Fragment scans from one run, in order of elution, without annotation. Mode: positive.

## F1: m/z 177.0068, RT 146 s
147.0067 : 0.10, 146.0083 : 0.13, 126.0060 : 0.17, 125.0104 : 0.18, 118.0000 : 0.15
117.0034 : 0.18, 116.0052 : 0.29, 108.9945 : 0.08, 105.0116 : 0.12, 104.0139 : 0.63
97.0021 : 0.17, 96.0061 : 0.36, 95.0088 : 1.00, 87.9960 : 0.08, 86.9987 : 0.20
86.0034 : 0.31, 77.9925 : 0.07, 76.9972 : 0.07

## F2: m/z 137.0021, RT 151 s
124.9965 : 0.04, 120.9636 : 0.05, 116.0045 : 0.18, 108.0050 : 0.05, 104.0143 : 0.62
102.9529 : 0.07, 99.0128 : 0.04, 97.0025 : 0.07, 95.9990 : 0.62, 95.0087 : 0.96
87.9959 : 0.04, 86.9932 : 1.00, 86.0040 : 0.30, 78.0129 : 0.07, 77.9873 : 0.35
76.9983 : 0.06, 76.0515 : 0.03, 69.9886 : 0.05

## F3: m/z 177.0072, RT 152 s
147.0064 : 0.09, 126.0070 : 0.09, 125.0100 : 0.10, 118.0007 : 0.13, 117.0045 : 0.19
116.0055 : 0.21, 109.9890 : 0.04, 108.9926 : 0.07, 105.0128 : 0.09, 104.0141 : 0.46
97.0011 : 0.10, 96.0051 : 0.36, 95.0093 : 1.00, 91.0548 : 0.06, 87.9907 : 0.05
86.9991 : 0.08, 86.0041 : 0.26, 76.9967 : 0.09

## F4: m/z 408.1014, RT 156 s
401.0832 : 0.38, 383.0629 : 0.48, 365.0683 : 0.28, 330.0932 : 0.19, 241.0355 : 0.32
239.0249 : 0.37, 237.0284 : 0.59, 221.0156 : 0.18, 219.0178 : 0.30, 147.0472 : 0.18
146.9983 : 0.20, 131.0491 : 1.00, 128.9863 : 0.27, 116.9864 : 0.27, 104.0563 : 0.27
103.0536 : 0.57, 98.9772 : 0.36, 83.0490 : 0.41

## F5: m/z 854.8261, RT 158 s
595.1903 : 0.22, 517.1738 : 0.24, 499.1635 : 0.37, 437.1531 : 0.35, 403.1446 : 0.25
380.1399 : 0.70, 358.1440 : 0.21, 332.1274 : 0.38, 323.1241 : 0.36, 301.1051 : 0.51
291.0883 : 0.26, 275.1120 : 0.45, 257.0694 : 0.61, 239.0575 : 0.24, 165.0899 : 0.91
147.0812 : 0.52, 119.0852 : 0.34, 97.0282 : 1.00

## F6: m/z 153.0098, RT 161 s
150.9623 : 0.11, 141.9858 : 0.25, 141.0145 : 0.44, 140.9813 : 0.19, 123.0075 : 0.50
122.9691 : 0.28, 122.9335 : 0.11, 118.0143 : 0.49, 110.0182 : 0.10, 108.9909 : 0.44
106.9716 : 0.15, 97.0067 : 1.00, 96.9842 : 0.12, 92.9954 : 0.10, 90.9790 : 0.13
90.9473 : 0.20, 78.9973 : 0.50, 74.9304 : 0.17

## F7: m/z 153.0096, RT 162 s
150.9656 : 0.07, 141.9866 : 0.10, 141.0145 : 0.29, 140.9778 : 0.25, 132.0148 : 0.05
123.0086 : 0.15, 110.0173 : 0.13, 107.9738 : 0.08, 106.9750 : 0.08, 104.9953 : 0.19
104.9571 : 0.06, 101.0131 : 0.10, 97.0063 : 1.00, 90.9780 : 0.12, 88.9939 : 0.05
82.0104 : 0.07, 79.0210 : 0.08, 78.9966 : 0.25

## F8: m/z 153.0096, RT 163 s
141.9794 : 0.14, 141.0190 : 0.39, 140.9830 : 0.08, 139.0001 : 0.07, 137.9586 : 0.08
133.0135 : 0.06, 132.0132 : 0.10, 123.0072 : 0.35, 118.0172 : 0.10, 109.0069 : 0.07
104.9951 : 0.09, 101.0128 : 0.32, 97.0069 : 1.00, 91.9935 : 0.13, 79.0200 : 0.14
78.9960 : 0.38, 78.9482 : 0.06, 70.9862 : 0.08

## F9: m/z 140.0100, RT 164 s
125.9640 : 0.13, 125.0088 : 0.17, 124.9613 : 0.11, 118.9890 : 0.20, 118.0124 : 0.14
104.9606 : 0.17, 99.0021 : 0.92, 97.0074 : 1.00, 90.9846 : 0.16, 88.9918 : 0.28
88.9717 : 0.17, 87.9955 : 0.25, 80.9901 : 0.13, 79.0145 : 0.17, 78.9988 : 0.23
78.9593 : 0.13, 76.9663 : 0.18, 70.9970 : 0.13

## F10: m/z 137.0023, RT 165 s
117.0032 : 0.09, 116.0034 : 0.08, 105.0036 : 0.03, 104.0126 : 0.55, 102.9515 : 0.05
97.0000 : 0.09, 95.9976 : 0.74, 95.0085 : 1.00, 94.0823 : 0.04, 89.9144 : 0.05
87.9959 : 0.15, 86.9926 : 0.61, 86.0034 : 0.28, 78.9923 : 0.03, 78.0124 : 0.03
77.9868 : 0.21, 76.9796 : 0.03, 75.9649 : 0.03

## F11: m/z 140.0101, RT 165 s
129.0002 : 0.10, 124.9636 : 0.56, 123.9753 : 0.17, 119.0146 : 0.23, 118.9938 : 0.13
117.0104 : 0.16, 111.0099 : 0.15, 109.9752 : 0.10, 106.9607 : 0.48, 99.0020 : 0.18
97.0063 : 1.00, 88.1097 : 0.15, 87.9559 : 0.14, 80.9921 : 0.28, 78.9934 : 0.45
76.9639 : 0.25

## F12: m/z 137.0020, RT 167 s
134.9760 : 0.06, 125.0120 : 0.05, 120.9496 : 0.03, 116.0059 : 0.10, 104.0146 : 0.52
102.9524 : 0.05, 101.9920 : 0.03, 97.0066 : 0.05, 95.9986 : 0.68, 95.0093 : 1.00
93.0517 : 0.03, 88.9888 : 0.05, 87.9936 : 0.06, 86.9931 : 0.62, 86.0038 : 0.37
78.0132 : 0.03, 77.9853 : 0.31, 76.9995 : 0.08

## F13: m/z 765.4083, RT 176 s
765.4100 : 0.03, 542.2744 : 0.02, 541.2706 : 0.10, 525.2661 : 0.03, 524.2621 : 0.22
523.2592 : 1.00, 335.1378 : 0.03, 318.1293 : 0.04, 317.1273 : 0.33, 299.1156 : 0.10
281.1064 : 0.02

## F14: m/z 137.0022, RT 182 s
125.0072 : 0.04, 116.0471 : 0.03, 116.0057 : 0.19, 108.0092 : 0.06, 104.0143 : 0.43
102.9547 : 0.03, 98.0005 : 0.03, 96.1262 : 0.03, 95.9986 : 0.76, 95.0082 : 1.00
90.9470 : 0.04, 88.9920 : 0.03, 87.9276 : 0.10, 86.9925 : 0.99, 86.9694 : 0.05
86.0035 : 0.56, 80.0139 : 0.03, 77.9874 : 0.26

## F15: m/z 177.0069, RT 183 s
147.0020 : 0.06, 146.0080 : 0.04, 126.0094 : 0.09, 125.0093 : 0.14, 118.0014 : 0.10
117.0038 : 0.17, 116.0059 : 0.32, 108.9957 : 0.06, 105.0132 : 0.23, 104.0146 : 0.53
97.0020 : 0.11, 96.0064 : 0.29, 95.0089 : 1.00, 91.0496 : 0.03, 87.9955 : 0.04
86.9935 : 0.19, 86.0027 : 0.25, 76.9930 : 0.05

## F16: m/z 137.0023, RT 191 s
134.9716 : 0.02, 116.0037 : 0.23, 106.9986 : 0.04, 104.0119 : 0.33, 102.9545 : 0.04
101.0302 : 0.06, 100.0016 : 0.04, 97.0064 : 0.16, 95.9989 : 0.54, 95.9287 : 0.06
95.0089 : 0.63, 93.0689 : 0.02, 88.0026 : 0.04, 86.9930 : 1.00, 86.0037 : 0.31
78.9863 : 0.04, 77.9846 : 0.11, 76.9950 : 0.10

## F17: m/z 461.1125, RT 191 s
402.1049 : 0.24, 401.1117 : 0.79, 385.1157 : 0.56, 384.1047 : 0.24, 383.0980 : 1.00
365.0830 : 0.21, 357.1170 : 0.12, 241.0678 : 0.26, 240.0644 : 0.12, 217.0705 : 0.15
179.0216 : 0.12, 168.9635 : 0.33, 157.1023 : 0.20, 152.9676 : 0.82, 150.9514 : 0.28
145.1050 : 0.11, 144.0906 : 0.16, 134.9558 : 0.96

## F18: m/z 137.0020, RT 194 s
118.9941 : 0.04, 116.0050 : 0.25, 108.9826 : 0.04, 104.0156 : 0.53, 100.9816 : 0.05
99.0041 : 0.04, 95.9982 : 0.75, 95.0719 : 0.04, 95.0085 : 1.00, 88.8964 : 0.05
88.0013 : 0.05, 87.9310 : 0.05, 86.9924 : 0.77, 86.0021 : 0.24, 79.0181 : 0.04
77.9877 : 0.31, 76.9990 : 0.07, 69.9327 : 0.04

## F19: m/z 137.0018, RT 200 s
116.0058 : 0.23, 113.0213 : 0.04, 108.0097 : 0.07, 104.0150 : 0.63, 100.9916 : 0.04
95.9982 : 0.61, 95.0090 : 1.00, 92.9900 : 0.04, 87.9899 : 0.05, 87.9248 : 0.04
86.9932 : 0.72, 86.0032 : 0.20, 85.9708 : 0.03, 78.9947 : 0.08, 77.9868 : 0.18
76.9981 : 0.06, 73.9777 : 0.04, 72.9426 : 0.03

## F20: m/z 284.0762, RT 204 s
203.0198 : 0.16, 185.0565 : 0.12, 178.0132 : 0.14, 171.0012 : 0.19, 159.0213 : 0.18
152.9884 : 0.16, 146.9977 : 0.16, 146.0073 : 1.00, 140.0193 : 0.19, 137.0054 : 0.14
125.0115 : 0.77, 116.0054 : 0.83, 106.9948 : 0.17, 104.0130 : 0.54, 97.9946 : 0.19
95.0092 : 0.72, 86.0050 : 0.19, 79.0192 : 0.41

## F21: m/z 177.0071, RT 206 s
147.0044 : 0.12, 146.0086 : 0.09, 126.0106 : 0.09, 125.0114 : 0.13, 117.9993 : 0.06
117.0032 : 0.19, 116.0058 : 0.27, 108.9947 : 0.08, 106.0104 : 0.04, 105.0124 : 0.12
104.0145 : 0.43, 97.0038 : 0.14, 96.0018 : 0.25, 95.0086 : 1.00, 87.9977 : 0.07
86.9995 : 0.19, 86.0029 : 0.33, 77.9859 : 0.06

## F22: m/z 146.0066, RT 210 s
135.9202 : 0.11, 134.9181 : 0.32, 126.9739 : 0.08, 125.0140 : 0.14, 118.9276 : 0.08
117.9931 : 0.09, 115.9937 : 0.11, 108.9672 : 0.17, 106.9795 : 0.21, 104.0121 : 0.51
95.9981 : 0.35, 95.0085 : 1.00, 90.9490 : 0.08, 86.9947 : 0.67, 86.0041 : 0.45
77.9882 : 0.19, 76.9996 : 0.10, 72.9381 : 0.20

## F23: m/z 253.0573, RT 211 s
245.0836 : 0.40, 231.0532 : 0.50, 215.1071 : 0.66, 212.9941 : 0.36, 171.0584 : 0.52
171.0049 : 0.40, 155.0311 : 0.31, 152.9901 : 0.58, 146.0042 : 0.24, 142.0800 : 0.29
134.9787 : 0.53, 129.0699 : 0.37, 129.0386 : 0.26, 116.0059 : 0.26, 104.0145 : 0.53
96.0028 : 0.38, 95.0098 : 1.00, 79.0238 : 0.32

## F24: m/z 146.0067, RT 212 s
141.9214 : 0.10, 139.9438 : 0.11, 136.9190 : 0.08, 135.9234 : 0.10, 134.9206 : 0.37
116.9092 : 0.13, 116.0026 : 0.33, 113.0209 : 0.09, 108.9570 : 0.17, 107.9253 : 0.09
104.0162 : 0.54, 96.0071 : 0.10, 95.0087 : 1.00, 90.9474 : 0.55, 88.9668 : 0.18
86.9921 : 0.29, 85.9958 : 0.23, 78.9866 : 0.14

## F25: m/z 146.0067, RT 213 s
136.9152 : 0.18, 135.9234 : 0.14, 134.9174 : 0.30, 118.9216 : 0.09, 117.9108 : 0.09
116.9032 : 0.23, 108.9568 : 0.32, 104.0135 : 0.09, 102.9469 : 0.14, 95.9981 : 0.19
95.0092 : 1.00, 90.9458 : 0.14, 89.9995 : 0.09, 87.9975 : 0.09, 86.9882 : 0.29
85.8861 : 0.09, 78.9842 : 0.15, 77.9907 : 0.14

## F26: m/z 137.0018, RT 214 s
125.0116 : 0.06, 119.9207 : 0.03, 116.0051 : 0.19, 108.0112 : 0.03, 104.0136 : 0.39
102.0110 : 0.04, 99.0056 : 0.07, 96.0775 : 0.03, 95.9984 : 1.00, 95.0076 : 0.79
88.9989 : 0.03, 87.9953 : 0.21, 86.9927 : 0.94, 86.0023 : 0.43, 78.9916 : 0.03
77.9864 : 0.18, 77.9031 : 0.04, 72.9374 : 0.03

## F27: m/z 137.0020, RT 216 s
125.0093 : 0.20, 122.0222 : 0.03, 116.9968 : 0.09, 116.0056 : 0.08, 108.0104 : 0.05
106.9992 : 0.14, 104.0128 : 0.56, 99.0028 : 0.05, 95.9975 : 0.54, 95.0089 : 1.00
90.0003 : 0.04, 87.9986 : 0.17, 86.9924 : 0.86, 86.0035 : 0.39, 77.9885 : 0.16
77.9720 : 0.04, 77.0330 : 0.03, 74.0108 : 0.05

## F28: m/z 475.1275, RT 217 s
384.0997 : 0.22, 383.0981 : 1.00, 365.0881 : 0.10, 322.0994 : 0.06, 321.0982 : 0.15
279.0523 : 0.04, 243.0837 : 0.04, 231.0404 : 0.06, 199.0214 : 0.15, 171.1185 : 0.05
169.0981 : 0.07, 168.9596 : 0.04, 166.9823 : 0.08, 152.9664 : 0.30, 151.9561 : 0.04
148.9747 : 0.08, 134.9556 : 0.23, 118.9243 : 0.05

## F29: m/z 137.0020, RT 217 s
125.0117 : 0.06, 118.9487 : 0.05, 116.0064 : 0.07, 113.0208 : 0.04, 107.0002 : 0.04
105.0129 : 0.05, 104.0127 : 0.30, 99.9975 : 0.04, 97.0028 : 0.08, 95.9981 : 0.55
95.0085 : 1.00, 86.9921 : 0.62, 86.0024 : 0.30, 78.9947 : 0.04, 78.9796 : 0.04
77.9866 : 0.25, 77.0011 : 0.03, 72.0080 : 0.05

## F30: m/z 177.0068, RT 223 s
146.0062 : 0.07, 138.0036 : 0.06, 125.0098 : 0.16, 118.0033 : 0.11, 117.0035 : 0.27
116.0053 : 0.24, 108.9973 : 0.06, 106.9988 : 0.06, 106.0113 : 0.05, 105.0111 : 0.25
104.0141 : 0.60, 97.0058 : 0.09, 96.0059 : 0.24, 95.0089 : 1.00, 91.0539 : 0.07
87.9962 : 0.08, 86.9930 : 0.13, 86.0027 : 0.36

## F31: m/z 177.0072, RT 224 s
147.0064 : 0.04, 146.0058 : 0.05, 126.0080 : 0.06, 125.0109 : 0.10, 118.0010 : 0.04
117.0038 : 0.08, 116.0057 : 0.15, 109.9889 : 0.04, 108.9950 : 0.06, 105.0109 : 0.12
104.0138 : 0.40, 97.0025 : 0.08, 96.0053 : 0.30, 95.0087 : 1.00, 87.9967 : 0.08
87.0010 : 0.08, 86.0030 : 0.20, 77.9883 : 0.09

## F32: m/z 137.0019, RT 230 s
125.0102 : 0.12, 116.0071 : 0.14, 104.0125 : 0.56, 96.9998 : 0.07, 95.9989 : 0.98
95.9689 : 0.04, 95.0101 : 1.00, 88.9922 : 0.05, 87.9983 : 0.13, 87.9291 : 0.05
87.0684 : 0.05, 86.9920 : 0.91, 86.0041 : 0.30, 78.9979 : 0.06, 78.0180 : 0.06
77.9864 : 0.15, 77.9700 : 0.05, 76.9988 : 0.04

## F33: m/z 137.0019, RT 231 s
125.0128 : 0.04, 116.0063 : 0.16, 115.0208 : 0.04, 108.0130 : 0.06, 106.9972 : 0.05
104.1278 : 0.05, 104.0144 : 0.36, 95.9984 : 0.91, 95.0089 : 1.00, 90.0038 : 0.07
87.9985 : 0.05, 87.0350 : 0.05, 86.9925 : 0.43, 86.0030 : 0.29, 79.0201 : 0.08
78.9877 : 0.04, 77.9867 : 0.42, 76.9993 : 0.05

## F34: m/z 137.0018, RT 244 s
117.0161 : 0.07, 116.0053 : 0.06, 104.0127 : 0.29, 100.9908 : 0.07, 99.0918 : 0.06
99.0063 : 0.07, 97.9922 : 0.10, 97.0011 : 0.21, 95.9983 : 1.00, 95.0089 : 0.73
90.0018 : 0.06, 88.9892 : 0.07, 86.9929 : 0.45, 86.0019 : 0.34, 79.0217 : 0.11
77.9871 : 0.24, 76.9968 : 0.07, 71.0054 : 0.06

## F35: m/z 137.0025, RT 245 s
116.0016 : 0.31, 107.9899 : 0.11, 107.0004 : 0.09, 105.0027 : 0.12, 104.0144 : 0.19
100.9828 : 0.09, 95.9993 : 0.81, 95.0094 : 1.00, 87.9188 : 0.05, 86.9929 : 0.43
85.9990 : 0.12, 84.9703 : 0.12, 77.9879 : 0.16, 77.0022 : 0.12

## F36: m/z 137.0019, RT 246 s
116.0031 : 0.38, 104.0136 : 0.97, 99.0015 : 0.13, 96.1138 : 0.06, 95.9973 : 1.00
95.0088 : 0.95, 87.9896 : 0.15, 86.9939 : 0.37, 86.0041 : 0.35, 80.0060 : 0.12
77.9874 : 0.27

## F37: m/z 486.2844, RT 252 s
486.2870 : 1.00, 468.2839 : 0.06, 468.2689 : 0.06, 290.1411 : 0.07, 263.1491 : 0.04
263.1231 : 0.04, 262.1455 : 0.22, 235.1328 : 0.05, 217.1233 : 0.11, 201.0899 : 0.07
166.0146 : 0.18, 165.0533 : 0.08, 161.1337 : 0.05, 159.0766 : 0.04, 147.1127 : 0.04
138.0191 : 0.16, 121.0642 : 0.09, 111.0083 : 0.05

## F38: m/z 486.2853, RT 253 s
486.2857 : 1.00, 468.2719 : 0.06, 263.1460 : 0.06, 262.1459 : 0.26, 235.1351 : 0.06
217.1224 : 0.09, 215.1057 : 0.04, 201.0887 : 0.15, 173.1349 : 0.07, 166.0132 : 0.27
165.0531 : 0.09, 159.1160 : 0.05, 156.0272 : 0.07, 138.0202 : 0.19, 135.1155 : 0.05
123.1144 : 0.06, 121.0655 : 0.05, 109.1032 : 0.05

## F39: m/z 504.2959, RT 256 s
487.2684 : 0.38, 487.2296 : 0.13, 441.2599 : 0.29, 245.1201 : 0.69, 235.1336 : 0.27
217.1223 : 1.00, 207.1373 : 0.55, 201.1269 : 0.26, 201.0914 : 0.64, 197.1563 : 0.14
189.1281 : 0.30, 179.1458 : 0.19, 165.0538 : 0.69, 161.1345 : 0.43, 147.1172 : 0.19
137.1319 : 0.14, 121.0645 : 0.44, 105.0699 : 0.18

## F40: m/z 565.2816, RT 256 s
487.2731 : 0.66, 486.2738 : 0.17, 469.2612 : 0.28, 441.2632 : 0.26, 291.1238 : 0.26
217.1262 : 1.00, 217.1010 : 0.21, 208.1426 : 0.16, 207.1401 : 0.31, 201.0925 : 0.67
189.1236 : 0.15, 165.0584 : 0.74, 161.1323 : 0.30, 147.1071 : 0.16, 121.0647 : 0.15
119.0939 : 0.16, 79.0205 : 0.68, 73.0206 : 0.15

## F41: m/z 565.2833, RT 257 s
565.2849 : 0.07, 487.2729 : 0.06, 486.2857 : 0.03, 339.0700 : 0.02, 333.1714 : 0.05
245.1163 : 0.08, 235.1455 : 0.02, 218.1224 : 0.02, 217.1230 : 0.15, 207.1385 : 0.04
201.0877 : 0.07, 187.0715 : 0.03, 165.0558 : 0.06, 161.1287 : 0.06, 147.1144 : 0.03
97.0605 : 0.02, 79.0201 : 1.00

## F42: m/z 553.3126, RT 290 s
476.3072 : 0.08, 475.2995 : 0.51, 437.2503 : 0.03, 420.2398 : 0.13, 419.2361 : 0.94
371.1031 : 0.08, 364.1743 : 0.17, 363.1728 : 1.00, 355.0728 : 0.04, 308.1104 : 0.12
307.1095 : 0.59, 269.0540 : 0.05, 252.0491 : 0.20, 251.0471 : 0.94, 225.0448 : 0.04
175.0125 : 0.04, 91.0595 : 0.04, 79.0184 : 0.03

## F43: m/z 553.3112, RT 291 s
476.3028 : 0.09, 475.3029 : 0.24, 420.2404 : 0.14, 419.2343 : 0.65, 384.2000 : 0.04
381.1863 : 0.04, 364.1802 : 0.14, 363.1740 : 1.00, 355.0811 : 0.04, 308.1111 : 0.10
307.1093 : 0.81, 307.0742 : 0.03, 283.0326 : 0.03, 252.0485 : 0.10, 251.0480 : 0.78
225.0464 : 0.04, 175.0167 : 0.04, 79.0191 : 0.08

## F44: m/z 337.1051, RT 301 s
337.1046 : 1.00, 322.1067 : 0.09, 321.0907 : 0.14, 318.0736 : 0.11, 292.0906 : 0.09
290.8603 : 0.10, 280.8864 : 0.10, 279.0852 : 0.12, 276.2278 : 0.08, 217.1931 : 0.10
198.9565 : 0.09, 190.9268 : 0.08, 182.9371 : 0.11, 154.9633 : 0.08, 131.8800 : 0.11
83.0792 : 0.10, 81.0757 : 0.16, 81.0609 : 0.11

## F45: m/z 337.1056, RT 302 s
337.1096 : 1.00, 321.0964 : 0.23, 307.0818 : 0.08, 305.1130 : 0.14, 293.1071 : 0.10
292.0993 : 0.08, 279.0785 : 0.09, 278.0780 : 0.22, 276.0601 : 0.10, 253.0022 : 0.10
246.9068 : 0.13, 209.0735 : 0.07, 172.9719 : 0.08, 167.1467 : 0.09, 155.9545 : 0.08
154.9632 : 0.11, 107.0849 : 0.08, 85.1000 : 0.10

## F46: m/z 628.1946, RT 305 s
371.1041 : 0.61, 359.0310 : 0.22, 356.0705 : 0.15, 355.0711 : 0.62, 303.0200 : 0.14
300.0615 : 0.29, 299.0626 : 1.00, 297.0844 : 0.22, 285.0080 : 0.50, 283.0290 : 0.16
226.0451 : 0.25, 225.0447 : 0.97, 224.0651 : 0.14, 223.0637 : 0.63, 167.0565 : 0.30
149.0434 : 0.15, 91.0578 : 0.44, 73.0460 : 0.28

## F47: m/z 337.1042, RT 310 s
337.1070 : 1.00, 322.1067 : 0.07, 321.0970 : 0.19, 320.0854 : 0.11, 306.0797 : 0.10
305.0887 : 0.04, 254.8900 : 0.07, 240.2758 : 0.06, 231.0186 : 0.03, 191.0780 : 0.08
188.8706 : 0.06, 170.9688 : 0.06, 164.9616 : 0.04, 152.9525 : 0.04, 150.9684 : 0.04
139.0744 : 0.06, 134.0995 : 0.08, 81.0151 : 0.07

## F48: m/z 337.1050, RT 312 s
337.1069 : 1.00, 321.0975 : 0.15, 320.1038 : 0.17, 308.9006 : 0.08, 296.0467 : 0.09
278.0836 : 0.09, 268.2724 : 0.10, 256.2663 : 0.15, 256.2059 : 0.08, 247.8709 : 0.09
242.8671 : 0.08, 218.8755 : 0.12, 208.9437 : 0.11, 158.9544 : 0.12, 155.9397 : 0.09
149.0949 : 0.09, 111.1139 : 0.08, 71.0817 : 0.10

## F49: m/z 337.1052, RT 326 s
337.1051 : 1.00, 321.1012 : 0.34, 304.0990 : 0.15, 293.1084 : 0.19, 291.1534 : 0.13
291.0926 : 0.17, 279.0874 : 0.13, 266.8403 : 0.19, 237.8820 : 0.11, 198.9571 : 0.13
196.8877 : 0.09, 164.9031 : 0.16, 151.1454 : 0.16, 145.0650 : 0.15, 142.9811 : 0.13
135.1157 : 0.11, 134.9947 : 0.10, 83.0837 : 0.15

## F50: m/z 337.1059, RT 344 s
337.1055 : 1.00, 322.1087 : 0.27, 321.0890 : 0.09, 308.0730 : 0.09, 296.3330 : 0.13
296.1693 : 0.07, 293.0981 : 0.07, 292.0990 : 0.08, 279.0929 : 0.11, 278.0900 : 0.14
263.2356 : 0.13, 258.2766 : 0.06, 209.0669 : 0.09, 205.1599 : 0.08, 184.9716 : 0.05
171.1364 : 0.07, 97.1014 : 0.08, 94.0739 : 0.10

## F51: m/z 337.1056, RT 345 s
337.1056 : 1.00, 322.1091 : 0.08, 321.0925 : 0.11, 320.0857 : 0.06, 308.8680 : 0.06
290.2209 : 0.12, 266.0686 : 0.07, 265.0793 : 0.07, 212.9535 : 0.07, 188.9995 : 0.05
181.1975 : 0.07, 170.9513 : 0.05, 158.9948 : 0.10, 142.0754 : 0.06, 139.9237 : 0.07
100.0770 : 0.08, 86.0966 : 0.07, 79.0209 : 0.07

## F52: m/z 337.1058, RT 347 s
321.0872 : 1.00, 320.0775 : 0.19, 304.0938 : 0.35, 292.1090 : 0.28, 279.0859 : 0.32
278.0998 : 0.63, 278.0656 : 0.37, 275.2705 : 0.30, 211.0962 : 0.50, 205.8834 : 0.47
200.9566 : 0.31, 154.9915 : 0.56, 152.9542 : 0.26, 146.9965 : 0.16, 135.0011 : 0.23
130.9189 : 0.24, 83.0849 : 0.29

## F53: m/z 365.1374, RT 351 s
365.1359 : 1.00, 335.9872 : 0.07, 324.3676 : 0.08, 318.8918 : 0.06, 308.8991 : 0.09
300.8790 : 0.14, 290.8926 : 0.08, 282.8704 : 0.10, 250.8922 : 0.06, 243.0975 : 0.08
226.0693 : 0.08, 224.1266 : 0.10, 214.0083 : 0.09, 212.9717 : 0.07, 184.0578 : 0.06
171.9110 : 0.07, 146.9894 : 0.09, 105.0336 : 0.06

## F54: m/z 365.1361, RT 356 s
365.1362 : 1.00, 347.2437 : 0.05, 300.8907 : 0.12, 295.0848 : 0.03, 256.8874 : 0.04
252.8813 : 0.07, 243.0870 : 0.05, 217.9595 : 0.05, 211.8354 : 0.03, 208.0014 : 0.04
200.9202 : 0.03, 184.8977 : 0.06, 174.9602 : 0.04, 171.9801 : 0.04, 138.9315 : 0.03
96.9195 : 0.04, 86.9076 : 0.05, 80.9264 : 0.05

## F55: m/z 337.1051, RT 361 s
337.1058 : 1.00, 322.0901 : 0.07, 321.1003 : 0.05, 320.0933 : 0.19, 306.0722 : 0.11
279.0795 : 0.06, 278.0763 : 0.11, 267.1560 : 0.05, 262.9582 : 0.06, 193.0606 : 0.05
185.9490 : 0.05, 180.9535 : 0.07, 167.1440 : 0.07, 158.9388 : 0.08, 153.1270 : 0.07
151.1136 : 0.06, 104.9373 : 0.06, 102.9118 : 0.10

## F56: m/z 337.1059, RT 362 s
337.1039 : 1.00, 308.0876 : 0.08, 292.0919 : 0.10, 290.8679 : 0.06, 271.0703 : 0.06
222.8939 : 0.06, 219.0988 : 0.11, 219.0513 : 0.09, 210.8613 : 0.10, 205.1146 : 0.08
204.0784 : 0.06, 200.8654 : 0.06, 189.0081 : 0.11, 156.9939 : 0.12, 155.9952 : 0.12
134.0183 : 0.06, 91.0538 : 0.10, 83.0852 : 0.08

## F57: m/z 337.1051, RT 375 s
337.1050 : 1.00, 322.1042 : 0.27, 321.0936 : 0.08, 318.0354 : 0.08, 308.0533 : 0.05
307.0626 : 0.07, 304.0974 : 0.06, 278.0708 : 0.08, 263.0932 : 0.06, 212.2297 : 0.12
207.0310 : 0.07, 202.9004 : 0.06, 196.0867 : 0.06, 186.9932 : 0.10, 180.9536 : 0.19
170.0076 : 0.06, 143.0864 : 0.06, 89.8754 : 0.08

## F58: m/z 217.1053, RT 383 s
217.1053 : 1.00, 172.9581 : 0.09, 169.9543 : 0.06, 158.0584 : 0.14, 153.9361 : 0.10
143.9290 : 0.10, 138.9149 : 0.09, 135.9254 : 0.20, 118.9691 : 0.23, 90.9712 : 0.07
80.9493 : 0.09

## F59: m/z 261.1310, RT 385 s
261.1302 : 1.00, 235.0853 : 0.04, 228.8929 : 0.08, 200.9572 : 0.08, 194.0102 : 0.15
190.9859 : 0.06, 189.0086 : 0.09, 181.8994 : 0.04, 176.0080 : 0.05, 172.0023 : 0.06
170.9929 : 0.10, 156.9616 : 0.06, 155.9497 : 0.06, 154.9482 : 0.10, 147.0827 : 0.05
132.0516 : 0.04, 122.9205 : 0.04, 105.0368 : 0.05

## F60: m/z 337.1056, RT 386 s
337.1085 : 1.00, 322.1107 : 0.10, 320.1864 : 0.10, 319.0836 : 0.05, 294.1020 : 0.06
290.8680 : 0.05, 278.0873 : 0.10, 278.0468 : 0.07, 258.9595 : 0.06, 232.0616 : 0.09
213.0227 : 0.09, 208.0138 : 0.06, 188.9999 : 0.08, 170.9578 : 0.05, 169.0206 : 0.08
142.0917 : 0.11, 137.9871 : 0.06, 122.9386 : 0.08

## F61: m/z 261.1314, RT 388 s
261.1302 : 1.00, 228.8967 : 0.07, 194.0108 : 0.07, 189.0085 : 0.08, 180.9909 : 0.05
175.9910 : 0.04, 172.9573 : 0.07, 170.9954 : 0.22, 166.9606 : 0.05, 164.1055 : 0.06
156.9601 : 0.11, 154.9766 : 0.05, 154.9465 : 0.12, 153.0719 : 0.05, 152.9552 : 0.08
145.0643 : 0.09, 124.9376 : 0.05, 107.9681 : 0.05

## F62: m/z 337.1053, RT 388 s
337.1033 : 1.00, 307.0747 : 0.07, 306.0721 : 0.27, 293.1021 : 0.29, 274.9915 : 0.07
269.1360 : 0.10, 232.9980 : 0.09, 223.9510 : 0.14, 200.9527 : 0.11, 198.9456 : 0.07
191.0655 : 0.11, 155.9567 : 0.10, 154.9994 : 0.12, 142.9951 : 0.12, 142.0942 : 0.12
135.0000 : 0.11, 122.9405 : 0.09, 70.9214 : 0.11

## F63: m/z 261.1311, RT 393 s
261.1312 : 1.00, 245.1591 : 0.05, 233.8958 : 0.04, 230.8636 : 0.06, 228.8968 : 0.04
194.0143 : 0.03, 192.8827 : 0.06, 189.0931 : 0.08, 184.9416 : 0.05, 179.9943 : 0.04
175.9978 : 0.04, 170.9930 : 0.16, 164.0783 : 0.03, 156.9659 : 0.12, 154.9465 : 0.08
123.9710 : 0.04, 108.9514 : 0.04, 79.0196 : 0.09

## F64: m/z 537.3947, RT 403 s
537.3970 : 1.00, 490.8194 : 0.01, 382.8045 : 0.01, 375.9363 : 0.02, 319.8015 : 0.02
301.8215 : 0.01, 299.3084 : 0.05, 293.1685 : 0.01, 283.2826 : 0.03, 282.2797 : 0.11
281.3089 : 0.01, 242.8409 : 0.01, 221.1406 : 0.01, 190.8976 : 0.01, 170.9648 : 0.01
128.1395 : 0.01, 105.0359 : 0.01, 71.0465 : 0.01

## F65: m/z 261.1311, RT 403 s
261.1312 : 1.00, 243.8945 : 0.05, 212.0231 : 0.07, 202.9826 : 0.03, 194.0086 : 0.09
180.9883 : 0.05, 180.0824 : 0.05, 172.9918 : 0.05, 172.9579 : 0.09, 172.9397 : 0.03
170.9926 : 0.11, 156.9633 : 0.06, 154.9721 : 0.08, 154.9515 : 0.04, 153.9541 : 0.03
152.9862 : 0.07, 95.9519 : 0.05, 74.9352 : 0.04

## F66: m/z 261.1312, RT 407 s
261.1322 : 1.00, 228.8935 : 0.16, 217.0503 : 0.06, 210.8869 : 0.06, 180.9898 : 0.07
176.0010 : 0.08, 172.9903 : 0.06, 170.9973 : 0.22, 170.9698 : 0.08, 161.0926 : 0.11
157.9621 : 0.06, 157.0463 : 0.08, 156.9641 : 0.11, 155.9482 : 0.12, 152.9534 : 0.07
147.0815 : 0.06, 104.9092 : 0.06, 74.9368 : 0.07

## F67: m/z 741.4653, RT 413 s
685.4335 : 0.04, 665.4608 : 0.06, 664.4589 : 0.32, 663.4545 : 1.00, 608.3953 : 0.22
607.3943 : 0.55, 552.3349 : 0.11, 551.3326 : 0.47, 496.2726 : 0.24, 495.2668 : 0.80
440.2091 : 0.12, 439.2035 : 0.51, 384.1407 : 0.08, 383.1411 : 0.34, 327.0768 : 0.11
307.1136 : 0.04, 251.0443 : 0.06, 147.1151 : 0.05

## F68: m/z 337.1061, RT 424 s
322.1078 : 0.22, 318.0780 : 0.24, 317.0060 : 0.21, 296.3331 : 0.40, 290.8848 : 0.37
278.0793 : 1.00, 258.9477 : 0.47, 256.0579 : 0.22, 223.0990 : 0.27, 219.9720 : 0.40
214.9680 : 0.58, 200.9496 : 0.22, 180.9537 : 0.26, 154.9665 : 0.29, 140.9843 : 0.30
132.9805 : 0.31, 116.9736 : 0.22, 83.0862 : 0.32

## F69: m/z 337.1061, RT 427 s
337.1060 : 1.00, 323.0883 : 0.13, 321.1816 : 0.08, 321.0994 : 0.12, 320.0718 : 0.10
309.0939 : 0.10, 304.0932 : 0.09, 304.0668 : 0.08, 292.0933 : 0.18, 281.0136 : 0.11
279.0303 : 0.11, 278.0807 : 0.30, 263.0639 : 0.18, 193.0828 : 0.08, 164.9414 : 0.12
124.0754 : 0.08, 91.0547 : 0.10, 90.9781 : 0.09

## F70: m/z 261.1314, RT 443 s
261.1317 : 1.00, 243.8887 : 0.04, 194.0118 : 0.07, 175.9994 : 0.05, 170.9909 : 0.17
164.9415 : 0.12, 162.9656 : 0.04, 156.9615 : 0.04, 156.9047 : 0.05, 154.9449 : 0.08
152.9464 : 0.07, 142.9533 : 0.08, 142.0750 : 0.06, 134.9291 : 0.03, 133.0630 : 0.05
116.9742 : 0.14, 91.0516 : 0.07, 81.0556 : 0.05

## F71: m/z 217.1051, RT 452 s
217.1051 : 1.00, 171.9504 : 0.05, 151.9393 : 0.09, 151.0518 : 0.11, 110.9187 : 0.08
80.9454 : 0.30

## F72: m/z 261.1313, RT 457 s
261.1325 : 1.00, 245.1464 : 0.06, 238.0063 : 0.04, 228.8790 : 0.03, 210.8893 : 0.06
205.9711 : 0.04, 189.0019 : 0.05, 161.0957 : 0.06, 154.9434 : 0.11, 152.9831 : 0.04
152.9470 : 0.04, 149.0657 : 0.04, 138.9467 : 0.04, 119.0892 : 0.06, 107.0572 : 0.05
105.0453 : 0.06, 103.9627 : 0.05, 103.0621 : 0.07

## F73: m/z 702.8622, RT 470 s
685.1805 : 0.07, 668.3893 : 0.08, 647.7780 : 0.11, 606.3287 : 0.08, 589.7630 : 0.07
536.8137 : 0.09, 520.7994 : 0.07, 419.8681 : 0.07, 398.8331 : 0.14, 333.8164 : 0.07
332.1210 : 0.10, 252.8748 : 0.10, 226.9532 : 1.00, 220.9319 : 0.09, 200.9554 : 0.08
196.9566 : 0.08, 158.9644 : 0.49, 90.9781 : 0.31

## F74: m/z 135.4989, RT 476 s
120.9598 : 0.19, 118.9934 : 0.09, 108.9576 : 0.23, 104.0137 : 0.58, 102.9585 : 0.07
100.9442 : 0.13, 95.9977 : 0.83, 95.0087 : 1.00, 90.9485 : 0.56, 88.9679 : 0.10
87.9975 : 0.19, 86.9931 : 0.91, 86.0010 : 0.12, 79.0191 : 0.13, 77.9866 : 0.18
76.9962 : 0.17, 72.9375 : 0.33, 71.9145 : 0.09

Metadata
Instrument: Maxis II HD Bruker q-TOF
Run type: standard
Dataset: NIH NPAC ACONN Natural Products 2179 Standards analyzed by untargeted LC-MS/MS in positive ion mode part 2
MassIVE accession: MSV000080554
